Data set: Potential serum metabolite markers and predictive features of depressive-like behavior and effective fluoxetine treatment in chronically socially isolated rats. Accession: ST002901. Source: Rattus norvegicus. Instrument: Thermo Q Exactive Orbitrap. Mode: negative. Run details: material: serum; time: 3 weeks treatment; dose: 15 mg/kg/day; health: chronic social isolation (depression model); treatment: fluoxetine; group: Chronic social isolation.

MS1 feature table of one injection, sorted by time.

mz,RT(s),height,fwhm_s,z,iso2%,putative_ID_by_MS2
159.104,78,5.3e5,14,-,-,
229.145,82,2.7e6,14,-,-,
187.098,82,2.2e6,10,-,-,
143.072,82,7.2e5,10,-,-,
240.979,85,1.0e8,13,1,5,
103.041,85,3.2e7,10,1,-,
129.057,85,2.4e7,10,1,-,
161.023,85,9.4e6,20,1,-,
137.025,85,4.7e6,16,-,-,
131.073,85,2.2e6,10,-,-,
145.052,85,1.5e6,10,-,-,
293.179,88,3.1e6,16,-,-,C14H29O4S-
173.083,88,2.1e6,16,-,-,
230.997,92,6.4e8,13,-,-,
151.041,92,1.1e8,10,-,-,C8H7O3-
178.052,92,5.9e7,10,-,-,
265.148,92,3.7e6,10,-,-,
165.057,92,3.2e6,16,-,-,
110.977,92,2.1e6,23,-,-,
79.957,92,7.4e5,10,-,-,
159.067,92,6.0e5,19,-,-,
89.025,95,9.8e8,19,1,1,
112.987,95,5.4e7,13,-,-,
90.028,95,3.3e7,13,-,-,
118.905,95,1.8e6,13,-,-,
187.043,95,1.5e6,23,-,-,
116.908,95,1.5e6,10,-,-,
189.078,95,1.5e6,13,-,-,
325.184,95,7.0e5,10,-,-,
89.025,98,4.6e8,13,1,1,
131.036,98,1.3e7,10,-,-,
115.041,98,6.2e6,13,1,-,
239.997,98,3.7e6,10,1,-,
147.067,98,3.1e6,13,-,-,
175.062,98,3.0e6,16,-,-,
129.057,98,2.0e6,23,-,-,
87.009,98,1.9e6,23,-,-,
61.988,98,1.3e6,19,-,-,
343.086,101,1.7e6,10,-,-,
245.049,101,5.2e5,13,-,-,C10H13O5S-
89.025,104,2.2e8,13,1,-,
133.052,104,1.3e7,16,1,1,
218.104,108,3.1e7,13,-,-,
129.021,108,3.0e6,13,1,-,
254.080,108,2.5e6,13,-,-,
61.988,108,1.9e6,13,-,-,
337.039,108,5.7e5,13,-,-,C15H13O7S-
321.044,111,3.0e6,16,1,5,
250.112,111,1.3e6,13,-,-,
333.008,111,1.0e6,13,1,-,C15H9O7S-
188.094,111,6.8e5,10,-,-,
259.076,114,5.7e5,10,-,-,
61.988,118,9.5e5,20,-,-,
241.083,118,9.1e5,20,-,-,
117.021,121,7.0e7,13,1,1,
235.046,121,1.4e6,13,-,-,
87.009,121,1.3e6,43,-,-,
247.028,121,5.3e5,16,1,-,C9H11O6S-
90.028,124,3.5e6,33,-,-,
91.029,124,8.2e5,23,-,-,
73.030,127,1.1e7,13,1,1,
75.009,131,7.9e5,13,1,-,
116.037,134,9.6e5,13,-,-,
157.902,134,7.1e5,16,-,-,
129.057,134,6.8e5,37,-,-,
178.881,137,6.4e5,26,-,-,
211.029,140,6.8e6,10,1,4,
242.997,140,2.1e6,13,-,-,
161.047,140,1.8e6,13,1,8,C6H9O5-
222.081,144,1.0e7,13,1,-,
181.052,144,4.1e6,10,1,-,
217.053,144,5.2e5,10,-,-,
188.003,150,3.6e6,13,1,4,
160.063,150,1.4e6,13,1,-,
253.018,150,8.4e5,13,-,-,C11H9O5S-
89.025,154,5.6e7,13,1,1,
607.422,157,1.9e6,14,1,7,
233.013,157,5.3e5,14,-,-,
89.025,161,6.0e7,30,-,-,
204.982,161,1.6e6,14,-,-,
273.073,161,7.7e5,14,-,-,
256.065,161,5.9e5,14,1,-,
103.041,161,5.8e5,20,-,-,
227.068,161,5.8e5,14,-,-,
263.044,161,5.3e5,14,-,-,
579.391,164,7.5e6,13,1,8,C33H55O8-
87.009,164,4.9e6,23,-,-,
615.367,164,6.2e5,13,1,31,
642.386,164,5.5e5,13,1,9,
73.030,167,2.0e6,20,-,-,
133.052,167,1.6e6,16,1,-,
115.005,167,1.2e6,16,1,-,
217.018,167,9.7e5,13,1,-,C8H9O5S-
137.037,167,6.4e5,10,-,-,
551.359,170,2.6e6,13,1,6,
337.054,170,2.5e6,13,1,-,
226.019,174,3.3e6,13,1,4,
128.037,177,2.5e7,19,1,1,
273.008,177,1.1e7,16,1,4,
182.047,177,2.5e6,16,1,-,
134.050,177,1.0e6,16,-,-,
257.078,177,9.6e5,13,1,-,
193.051,177,8.8e5,16,1,-,
138.057,177,5.8e5,16,1,-,
160.045,180,4.0e6,13,-,-,
239.998,180,1.6e6,16,1,4,C9H6NO5S-
215.104,180,1.2e6,16,1,-,C9H16N2O4 [M-H]-
161.047,180,1.0e6,13,1,20,
268.997,180,6.9e5,13,-,-,
164.052,180,6.5e5,16,-,-,
315.048,183,1.1e6,13,1,8,
245.013,193,1.8e7,19,1,4,
491.032,193,8.8e5,13,1,6,
110.977,196,1.8e6,16,-,-,
206.046,196,8.6e5,13,1,-,
126.906,203,3.3e7,13,-,-,
217.053,203,8.2e5,26,-,-,
242.997,206,1.1e7,19,1,3,C9H7O6S-
297.098,206,2.0e6,19,1,-,C14H17O7-
171.042,206,1.1e6,13,-,-,
163.041,206,6.5e5,19,-,-,
119.036,209,6.1e7,16,1,1,
87.009,209,2.8e7,16,1,1,
261.007,209,2.4e7,13,1,5,
226.018,209,1.6e7,13,1,4,
246.992,209,1.3e7,13,1,5,
128.037,209,1.0e7,13,1,-,
61.988,209,9.9e6,13,-,-,
229.039,209,3.2e6,13,-,-,
160.045,209,2.5e6,13,-,-,
133.052,209,1.8e6,16,1,8,
621.401,209,1.5e6,13,1,-,
333.007,209,1.2e6,13,-,-,C15H9O7S-
73.030,209,9.6e5,19,-,-,
181.052,209,9.2e5,13,-,-,
161.046,209,8.5e5,16,-,-,
89.028,209,7.8e5,16,1,87,
89.023,209,7.2e5,29,-,-,
103.005,209,6.6e5,26,-,-,
145.052,209,5.7e5,13,-,-,
323.059,209,5.5e5,13,-,-,
496.274,209,5.3e5,13,1,-,
257.078,209,5.1e5,10,-,-,
216.982,212,4.8e8,13,1,5,
89.025,212,1.0e8,19,1,1,
189.041,212,2.8e7,13,1,1,
137.026,212,2.7e7,13,1,1,
275.023,212,2.4e7,13,1,4,Dihydro-ferulic acid sulfate; C10H12O7S [M-H]-
242.013,212,6.4e6,13,1,4,
172.992,212,4.0e6,13,1,5,
90.028,212,3.3e6,16,1,21,
138.029,212,2.5e6,13,1,3,
129.057,212,2.4e6,13,1,-,
117.021,212,2.2e6,19,1,7,
167.036,212,1.8e6,13,1,-,
93.035,212,1.4e6,13,-,-,
112.987,212,1.1e6,42,-,-,
273.008,212,9.2e5,16,-,-,
103.041,212,8.7e5,19,1,-,
126.937,212,8.6e5,19,-,-,
96.961,212,7.1e5,13,-,-,
115.041,212,7.1e5,16,-,-,
129.021,212,6.7e5,16,-,-,
225.088,212,6.2e5,13,-,-,
128.934,212,6.1e5,19,-,-,
284.968,212,5.9e5,13,-,-,
174.018,212,5.7e5,13,-,-,
91.004,212,5.2e5,39,-,-,
194.046,216,1.1e7,13,1,-,C9H8NO4-
61.988,216,1.1e7,13,-,-,
216.996,216,1.3e6,16,-,-,
93.034,216,5.3e5,13,-,-,
61.988,229,4.5e6,16,-,-,
146.047,229,3.4e6,16,1,-,
188.057,232,1.1e6,13,1,3,
382.256,232,8.4e5,13,-,-,
61.988,235,1.7e7,10,1,2,
187.043,235,2.4e6,19,1,-,
354.225,235,1.3e6,13,-,-,
194.050,235,1.1e6,23,-,-,
186.046,235,5.8e5,19,1,28,
89.025,238,4.3e7,13,-,-,
217.053,238,1.6e6,36,1,-,
175.026,238,1.1e6,13,-,-,
146.967,238,9.2e5,19,-,-,
147.031,238,9.1e5,13,-,-,
265.068,238,7.5e5,13,1,-,
88.041,238,7.4e5,13,1,-,
194.043,238,6.5e5,13,-,-,
131.047,238,6.3e5,13,-,-,
61.988,242,2.5e7,13,1,1,
247.063,242,9.8e5,26,1,-,
61.988,245,1.9e7,16,1,1,
89.025,248,4.1e7,23,-,-,
498.290,251,4.8e6,26,1,4,
258.992,255,1.1e6,19,1,4,
89.025,261,3.4e7,13,1,-,
87.009,264,2.2e6,46,-,-,
147.031,268,1.1e6,49,-,-,C5H7O5-
216.982,268,8.0e5,23,1,5,
